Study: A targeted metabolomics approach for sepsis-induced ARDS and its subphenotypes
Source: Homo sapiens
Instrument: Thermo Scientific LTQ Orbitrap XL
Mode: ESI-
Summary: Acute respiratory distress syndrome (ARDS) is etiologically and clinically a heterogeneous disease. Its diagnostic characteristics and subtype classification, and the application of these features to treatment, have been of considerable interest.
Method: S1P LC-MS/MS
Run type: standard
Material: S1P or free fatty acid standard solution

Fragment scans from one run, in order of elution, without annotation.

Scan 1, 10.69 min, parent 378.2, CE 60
strong (>30%): 378.2 175.0 79.0
medium (5-30%): 146.0 311.2 105.0 115.3 105.7 115.3 115.4

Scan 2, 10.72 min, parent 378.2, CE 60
strong (>30%): 378.2 175.0 79.0
medium (5-30%): 245.0 115.3 146.0 105.7 311.2 115.4 93.4

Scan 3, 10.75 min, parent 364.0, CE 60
strong (>30%): 307.1 349.2 159.0 364.2
medium (5-30%): 92.9 103.0 79.0 164.9 115.3 115.3

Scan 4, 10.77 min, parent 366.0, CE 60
strong (>30%): 307.1 349.2 364.2 366.2
medium (5-30%): 103.0 79.0 92.9 115.3 105.7 146.0

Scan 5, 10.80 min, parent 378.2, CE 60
strong (>30%): 378.2 175.0 79.0
medium (5-30%): 115.3 146.0 105.7 105.0 93.4 115.4 115.3

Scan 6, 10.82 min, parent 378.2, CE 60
strong (>30%): 378.2 175.0 79.0
medium (5-30%): 245.0 105.7 146.0 311.2 115.3 93.4 115.4

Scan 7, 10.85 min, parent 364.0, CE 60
strong (>30%): 307.1 349.2 364.2 159.0
medium (5-30%): 92.9 103.0 115.3 79.0 105.7 115.3

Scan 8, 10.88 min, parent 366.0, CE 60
strong (>30%): 307.1 349.2 364.2 366.2
medium (5-30%): 103.0 79.0 92.9 115.3 146.0 105.7

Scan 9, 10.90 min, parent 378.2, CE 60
strong (>30%): 378.2 175.0 79.0
medium (5-30%): 115.3 105.0 146.0 105.7 311.2 169.0 115.3

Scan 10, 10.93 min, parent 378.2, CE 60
strong (>30%): 378.2 175.0 79.0
medium (5-30%): 245.0 105.7 115.3 146.0 311.2 115.4 93.4

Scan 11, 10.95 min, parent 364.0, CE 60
strong (>30%): 307.1 349.2 364.2 159.0
medium (5-30%): 92.9 146.0 103.0 115.3 105.7 93.4

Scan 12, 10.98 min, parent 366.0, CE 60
strong (>30%): 307.1 349.2 366.2 364.2
medium (5-30%): 103.0 79.0 94.9 115.3 92.9 105.7

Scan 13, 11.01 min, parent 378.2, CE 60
strong (>30%): 378.2 175.0 79.0
medium (5-30%): 311.2 105.0 146.0 105.7 115.4 169.0 115.4

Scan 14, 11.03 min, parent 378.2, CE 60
strong (>30%): 378.2 175.0 79.0
medium (5-30%): 245.0 146.0 115.3 105.7 311.2 93.4 115.4

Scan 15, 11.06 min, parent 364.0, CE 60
strong (>30%): 307.1 349.2 159.0 364.2
medium (5-30%): 92.9 115.4 105.7 146.0 103.0 164.9

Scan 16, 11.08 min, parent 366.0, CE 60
strong (>30%): 307.1 349.2 366.2 364.2
medium (5-30%): 79.0 92.9 103.0 146.0 115.4 94.9

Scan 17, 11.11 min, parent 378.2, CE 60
strong (>30%): 378.2 175.0 79.0
medium (5-30%): 105.7 105.0 115.4 146.0 311.2 93.4 115.4

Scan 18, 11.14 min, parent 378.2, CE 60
strong (>30%): 378.2 175.0 79.0
medium (5-30%): 245.0 146.0 115.4 105.7 311.2 115.4 93.4

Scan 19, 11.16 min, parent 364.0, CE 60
strong (>30%): 307.1 349.2 364.2 159.0
medium (5-30%): 92.9 115.3 146.0 105.7 103.0 115.4

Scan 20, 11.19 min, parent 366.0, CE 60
strong (>30%): 307.1 349.2 364.2 366.2
medium (5-30%): 79.0 92.9 103.0 105.7 146.0 115.4

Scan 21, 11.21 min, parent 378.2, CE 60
strong (>30%): 378.2 175.0 79.0
medium (5-30%): 105.7 311.2 105.0 146.0 115.4 115.3 115.4

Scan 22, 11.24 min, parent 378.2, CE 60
strong (>30%): 378.2 175.0 79.0
medium (5-30%): 245.0 146.0 115.4 105.7 311.2 115.4 93.4

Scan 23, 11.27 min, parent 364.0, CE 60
strong (>30%): 307.1 349.2 364.2 159.0
medium (5-30%): 92.9 146.0 115.4 105.7 115.4 93.4

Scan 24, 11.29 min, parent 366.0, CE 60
strong (>30%): 307.1 349.2 366.2 364.2
medium (5-30%): 79.0 92.9 115.4 103.0 146.0 105.7

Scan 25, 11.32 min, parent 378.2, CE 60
strong (>30%): 378.2 175.0 79.0
medium (5-30%): 146.0 115.4 105.7 311.2 169.0 93.4 105.0

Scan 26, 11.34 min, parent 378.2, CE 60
strong (>30%): 378.2 175.0 79.0
medium (5-30%): 245.0 115.4 105.7 146.0 311.2 115.4 93.5

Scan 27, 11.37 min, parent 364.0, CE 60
strong (>30%): 307.1 349.2 364.2 159.0 92.9
medium (5-30%): 115.4 146.0 105.7 103.0 93.5

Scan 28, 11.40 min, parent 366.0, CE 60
strong (>30%): 307.1 349.2 364.2 366.2
medium (5-30%): 79.0 92.9 103.0 115.4 105.7 146.0

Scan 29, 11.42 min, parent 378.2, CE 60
strong (>30%): 378.2 175.0 79.0
medium (5-30%): 105.7 146.0 105.0 115.4 311.2 115.4 115.3

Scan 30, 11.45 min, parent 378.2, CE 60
strong (>30%): 378.2 175.0 79.0
medium (5-30%): 245.0 311.2 146.0 105.7 115.4 77.2 93.4

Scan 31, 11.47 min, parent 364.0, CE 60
strong (>30%): 307.1 349.2 364.2 159.0
medium (5-30%): 92.9 115.4 146.0 103.0 105.7 79.0

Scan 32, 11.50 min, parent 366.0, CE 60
strong (>30%): 307.1 349.2 364.2 366.2
medium (5-30%): 79.0 103.0 92.9 146.0 115.4 105.7

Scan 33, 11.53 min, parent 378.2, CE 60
strong (>30%): 378.2 175.0 79.0
medium (5-30%): 115.4 146.0 105.7 311.2 105.0 93.4 115.4

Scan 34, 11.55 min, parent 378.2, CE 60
strong (>30%): 378.2 175.0 79.0
medium (5-30%): 245.0 115.4 146.0 105.7 77.2 93.4 77.2

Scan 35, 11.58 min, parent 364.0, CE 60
strong (>30%): 307.1 349.2 364.2 159.0
medium (5-30%): 92.9 146.0 115.4 105.7 103.0 115.4

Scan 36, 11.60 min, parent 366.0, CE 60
strong (>30%): 307.1 349.2 364.2 366.2
medium (5-30%): 79.0 103.0 92.9 115.4 105.7 146.0

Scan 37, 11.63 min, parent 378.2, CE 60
strong (>30%): 378.2 175.0 79.0
medium (5-30%): 105.0 115.4 105.7 311.2 115.4 146.0 169.0

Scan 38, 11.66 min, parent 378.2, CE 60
strong (>30%): 378.2 175.0 79.0
medium (5-30%): 245.0 105.7 146.0 115.4 115.4 311.2 93.4

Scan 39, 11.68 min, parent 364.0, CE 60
strong (>30%): 307.1 349.2 364.2 159.0 92.9
medium (5-30%): 115.4 146.0 105.7 103.0 93.4

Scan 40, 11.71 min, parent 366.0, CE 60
strong (>30%): 307.1 349.2 366.2 364.2 103.0
medium (5-30%): 92.9 79.0 146.0 105.7 115.4

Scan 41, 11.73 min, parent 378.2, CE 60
strong (>30%): 378.2 175.0 79.0
medium (5-30%): 115.3 146.0 105.7 105.0 93.4 311.2 115.4

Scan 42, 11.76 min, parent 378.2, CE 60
strong (>30%): 378.2 175.0 79.0
medium (5-30%): 245.0 115.4 146.0 105.7 93.4 311.2 77.2

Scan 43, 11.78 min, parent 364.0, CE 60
strong (>30%): 307.1 349.2 364.2 159.0
medium (5-30%): 115.4 92.9 146.0 103.0 105.7 93.4

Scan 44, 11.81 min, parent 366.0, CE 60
strong (>30%): 307.1 349.2 364.2 366.2
medium (5-30%): 103.0 79.0 92.9 115.4 146.0 115.3

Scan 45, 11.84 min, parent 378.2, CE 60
strong (>30%): 378.2 175.0 79.0
medium (5-30%): 105.0 311.2 146.0 115.3 105.7 115.3 93.4

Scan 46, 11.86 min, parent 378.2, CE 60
strong (>30%): 378.2 175.0 79.0
medium (5-30%): 245.0 146.0 115.3 105.7 93.4 311.2 115.4

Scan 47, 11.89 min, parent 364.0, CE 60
strong (>30%): 307.1 349.2 364.2 159.0
medium (5-30%): 115.3 105.7 146.0 92.9 115.3 93.4

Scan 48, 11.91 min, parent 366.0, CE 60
strong (>30%): 307.1 349.2 364.2 366.2
medium (5-30%): 92.9 79.0 103.0 146.0 94.9 105.7

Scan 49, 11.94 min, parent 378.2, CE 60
strong (>30%): 378.2 175.0 79.0
medium (5-30%): 115.3 146.0 105.7 115.4 105.0 115.3 93.4

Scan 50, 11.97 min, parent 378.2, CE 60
strong (>30%): 378.2 175.0 79.0
medium (5-30%): 245.0 105.7 146.0 115.3 311.2 115.4 93.4

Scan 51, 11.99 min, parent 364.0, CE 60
strong (>30%): 307.1 349.2 159.0 364.2 92.9
medium (5-30%): 115.3 146.0 105.7 103.0 115.4

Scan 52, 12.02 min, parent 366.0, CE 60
strong (>30%): 307.1 349.2 364.2 366.2
medium (5-30%): 92.9 79.0 103.0 105.7 146.0 115.3

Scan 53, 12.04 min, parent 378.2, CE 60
strong (>30%): 378.2 175.0 79.0
medium (5-30%): 311.2 105.0 115.3 105.7 146.0 115.3 115.4

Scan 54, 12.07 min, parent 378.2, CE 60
strong (>30%): 378.2 175.0 79.0
medium (5-30%): 245.0 115.3 146.0 105.7 93.4 115.4 311.2

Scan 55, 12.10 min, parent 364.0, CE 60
strong (>30%): 307.1 349.2 364.2 159.0
medium (5-30%): 92.9 103.0 115.3 105.7 146.0 93.4

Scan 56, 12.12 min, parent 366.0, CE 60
strong (>30%): 307.1 349.2 366.2 364.2
medium (5-30%): 103.0 92.9 79.0 105.7 146.0 115.3

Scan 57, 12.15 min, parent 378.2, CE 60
strong (>30%): 378.2 175.0 79.0
medium (5-30%): 146.0 311.2 115.3 105.7 169.0 105.0 115.4

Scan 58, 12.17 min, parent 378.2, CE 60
strong (>30%): 378.2 175.0 79.0
medium (5-30%): 245.0 115.3 146.0 105.7 311.2 115.4 93.4

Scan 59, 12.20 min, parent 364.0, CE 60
strong (>30%): 307.1 349.2 159.0 364.2 92.9
medium (5-30%): 146.0 103.0 115.3 105.7 115.3

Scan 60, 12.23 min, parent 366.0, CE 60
strong (>30%): 307.1 349.2 366.2 364.2
medium (5-30%): 103.0 79.0 146.0 94.9 115.3 92.9

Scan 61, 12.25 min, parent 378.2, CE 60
strong (>30%): 378.2 175.0 79.0
medium (5-30%): 115.3 146.0 105.7 115.3 311.2 93.4 115.4

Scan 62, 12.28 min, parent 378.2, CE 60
strong (>30%): 378.2 175.0 79.0
medium (5-30%): 245.0 311.2 105.7 146.0 115.3 93.4 115.3

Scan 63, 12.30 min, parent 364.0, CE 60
strong (>30%): 307.1 349.2 364.2 159.0
medium (5-30%): 92.9 115.3 105.7 103.0 146.0 115.3

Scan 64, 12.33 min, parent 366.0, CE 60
strong (>30%): 307.1 349.2 364.2 366.2
medium (5-30%): 103.0 79.0 92.9 115.4 146.0 105.7

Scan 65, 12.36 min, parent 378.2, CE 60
strong (>30%): 378.2 175.0 79.0
medium (5-30%): 146.0 115.3 105.7 93.4 311.2 105.0 115.4

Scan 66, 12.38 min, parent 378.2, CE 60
strong (>30%): 378.2 175.0 79.0
medium (5-30%): 245.0 146.0 115.3 105.7 311.2 115.4 93.4

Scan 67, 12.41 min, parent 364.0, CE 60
strong (>30%): 307.1 349.2 159.0 364.2 92.9
medium (5-30%): 103.0 115.3 146.0 164.9 105.7

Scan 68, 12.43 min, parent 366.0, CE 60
strong (>30%): 307.1 349.2 366.2 364.2
medium (5-30%): 92.9 103.0 79.0 94.9 115.3 146.0

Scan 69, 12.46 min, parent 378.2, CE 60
strong (>30%): 378.2 175.0 79.0
medium (5-30%): 146.0 115.3 105.7 115.4 311.2 77.2 115.3

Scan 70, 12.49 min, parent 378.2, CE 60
strong (>30%): 378.2 175.0 79.0
medium (5-30%): 245.0 146.0 115.3 105.7 311.2 115.3 93.4

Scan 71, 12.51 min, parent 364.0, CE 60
strong (>30%): 307.1 349.2 364.2 159.0
medium (5-30%): 92.9 115.3 146.0 103.0 105.7 93.4

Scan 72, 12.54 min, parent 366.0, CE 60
strong (>30%): 307.1 349.2 364.2 366.2 103.0 92.9
medium (5-30%): 79.0 146.0 115.3 105.7

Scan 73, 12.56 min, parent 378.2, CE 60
strong (>30%): 378.2 175.0 79.0
medium (5-30%): 105.7 146.0 115.3 105.0 311.2 115.4 169.0

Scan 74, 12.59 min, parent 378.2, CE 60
strong (>30%): 378.2 175.0 79.0
medium (5-30%): 245.0 311.2 146.0 105.7 115.3 115.3 93.4

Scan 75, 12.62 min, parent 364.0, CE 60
strong (>30%): 307.1 349.2 159.0 364.2 92.9
medium (5-30%): 103.0 115.3 146.0 105.7 146.0

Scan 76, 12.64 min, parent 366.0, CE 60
strong (>30%): 307.1 349.2 366.2 364.2 103.0
medium (5-30%): 92.9 146.0 105.7 115.3 94.9

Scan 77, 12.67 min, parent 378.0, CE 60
strong (>30%): 175.0 378.2 79.0
medium (5-30%): 105.7 115.3 146.0 105.0 311.2 115.4 169.0

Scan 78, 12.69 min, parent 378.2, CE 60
strong (>30%): 378.2 175.0 79.0
medium (5-30%): 245.0 146.0 311.2 105.7 115.3 115.4 115.3

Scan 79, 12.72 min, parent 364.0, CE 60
strong (>30%): 307.1 349.2 159.0 364.2 115.3 92.9 105.7 146.0
medium (5-30%): 115.4 103.0

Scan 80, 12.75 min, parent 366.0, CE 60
strong (>30%): 307.1 349.2 364.2 366.2
medium (5-30%): 103.0 115.3 92.9 146.0 79.0 105.7

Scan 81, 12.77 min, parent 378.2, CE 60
strong (>30%): 378.2 175.0 79.0
medium (5-30%): 146.0 115.3 105.7 93.4 105.0 311.2 115.4

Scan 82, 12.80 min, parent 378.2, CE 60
strong (>30%): 378.2 175.0 79.0
medium (5-30%): 245.0 311.2 115.3 105.7 146.0 115.4 115.3

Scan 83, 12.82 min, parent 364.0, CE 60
strong (>30%): 307.1 349.2 159.0 364.2 92.9
medium (5-30%): 103.0 146.0 115.3 105.7 115.3

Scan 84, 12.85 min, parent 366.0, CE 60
strong (>30%): 307.1 349.2 364.2 366.2 103.0 92.9
medium (5-30%): 146.0 115.3 105.7 94.9

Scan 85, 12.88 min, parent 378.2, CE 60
strong (>30%): 378.2 175.0 79.0
medium (5-30%): 146.0 311.2 105.7 115.3 105.0 93.4 115.4

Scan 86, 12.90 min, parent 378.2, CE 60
strong (>30%): 378.2 175.0 79.0
medium (5-30%): 245.0 146.0 105.7 115.3 311.2 93.4 115.4

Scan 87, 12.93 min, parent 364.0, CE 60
strong (>30%): 307.1 349.2 159.0 364.2 92.9
medium (5-30%): 146.0 115.3 105.7 103.0 93.4

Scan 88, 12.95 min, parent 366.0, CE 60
strong (>30%): 307.1 349.2 364.2 366.2 103.0 92.9
medium (5-30%): 146.0 115.3 105.7 79.0

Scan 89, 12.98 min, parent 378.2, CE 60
strong (>30%): 378.2 175.0 79.0
medium (5-30%): 146.0 115.3 105.7 115.4 105.0 93.4 93.4

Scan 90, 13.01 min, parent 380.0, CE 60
strong (>30%): 175.0 378.2 79.0
medium (5-30%): 245.0 311.2 105.7 146.0 115.3 115.3 380.3

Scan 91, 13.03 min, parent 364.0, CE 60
strong (>30%): 307.1 159.0 349.2 364.2 92.9
medium (5-30%): 103.0 105.7 146.0 115.3 115.3

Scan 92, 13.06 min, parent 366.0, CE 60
strong (>30%): 307.1 349.2 364.2 366.2 92.9 115.3
medium (5-30%): 146.0 103.0 105.7 93.4

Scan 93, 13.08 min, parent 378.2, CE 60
strong (>30%): 378.2 175.0 79.0
medium (5-30%): 115.3 146.0 105.7 115.4 105.0 311.2 77.2

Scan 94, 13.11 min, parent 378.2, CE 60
strong (>30%): 378.2 175.0 79.0
medium (5-30%): 245.0 146.0 115.3 311.2 105.7 115.4 93.4

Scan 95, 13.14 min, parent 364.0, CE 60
strong (>30%): 307.1 349.2 364.2 159.0 115.3 146.0 105.7
medium (5-30%): 92.9 103.0 93.4

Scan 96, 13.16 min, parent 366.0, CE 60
strong (>30%): 307.1 349.2 366.2 364.2 103.0
medium (5-30%): 92.9 79.0 115.3 146.0 105.7

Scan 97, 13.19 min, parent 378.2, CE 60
strong (>30%): 378.2 175.0 79.0
medium (5-30%): 105.0 115.3 311.2 105.7 146.0 93.4 115.3

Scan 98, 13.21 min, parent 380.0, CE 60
strong (>30%): 175.0 378.2 79.0
medium (5-30%): 245.0 115.3 146.0 105.7 115.4 93.4 115.3

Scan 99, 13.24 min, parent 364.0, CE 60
strong (>30%): 307.1 349.2 364.2 159.0
medium (5-30%): 103.0 115.3 92.9 146.0 105.7 164.9

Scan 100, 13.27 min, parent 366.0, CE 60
strong (>30%): 307.1 349.2 366.2 364.2 103.0
medium (5-30%): 92.9 146.0 105.7 115.3 115.4
